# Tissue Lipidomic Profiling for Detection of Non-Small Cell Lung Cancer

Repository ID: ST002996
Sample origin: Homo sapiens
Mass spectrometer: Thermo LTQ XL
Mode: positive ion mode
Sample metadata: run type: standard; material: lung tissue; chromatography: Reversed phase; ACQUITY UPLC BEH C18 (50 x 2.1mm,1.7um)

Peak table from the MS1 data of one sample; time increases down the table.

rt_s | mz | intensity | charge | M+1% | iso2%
30 | 121.1014 | 2.1e5 | - | - | -
30 | 479.3957 | 2.1e5 | - | - | -
30 | 140.1069 | 1.8e5 | - | - | -
30 | 153.0909 | 1.8e5 | - | - | -
30 | 313.2482 | 1.8e5 | - | - | -
30 | 186.1124 | 1.8e5 | - | - | -
30 | 156.1019 | 1.6e5 | - | - | -
31 | 258.2062 | 4.9e5 | - | - | -
31 | 213.1485 | 4.0e5 | - | - | -
31 | 269.2109 | 3.9e5 | - | - | -
31 | 285.2534 | 3.7e5 | - | - | -
31 | 138.1277 | 3.7e5 | - | - | -
31 | 223.1691 | 3.5e5 | - | - | -
31 | 492.3774 | 3.3e5 | - | - | -
31 | 142.1227 | 3.3e5 | - | - | -
31 | 125.0962 | 3.3e5 | - | - | -
31 | 325.2481 | 3.2e5 | - | - | -
31 | 516.4377 | 3.0e5 | - | - | -
31 | 149.1324 | 3.0e5 | - | - | -
31 | 191.1429 | 2.8e5 | - | - | -
31 | 211.1327 | 2.7e5 | - | - | -
31 | 256.1905 | 2.5e5 | - | - | -
31 | 271.2378 | 2.5e5 | - | - | -
31 | 133.1012 | 2.4e5 | - | - | -
31 | 186.1489 | 2.3e5 | - | - | -
31 | 135.1169 | 2.2e5 | - | - | -
31 | 137.0960 | 2.1e5 | - | - | -
31 | 179.1066 | 1.9e5 | - | - | -
31 | 188.1281 | 1.9e5 | - | - | -
31 | 152.1069 | 1.6e5 | - | - | -
32 | 431.3244 | 4.7e5 | - | - | -
32 | 229.1799 | 4.6e5 | - | - | -
32 | 244.2269 | 3.8e5 | - | - | -
32 | 469.3637 | 3.4e5 | - | - | -
32 | 104.0710 | 3.3e5 | - | - | -
32 | 245.1745 | 2.0e5 | - | - | -
32 | 115.0756 | 1.7e5 | - | - | -
34 | 295.1174 | 4.1e5 | - | - | -
34 | 242.2111 | 3.9e5 | - | - | -
34 | 237.1848 | 3.1e5 | - | - | -
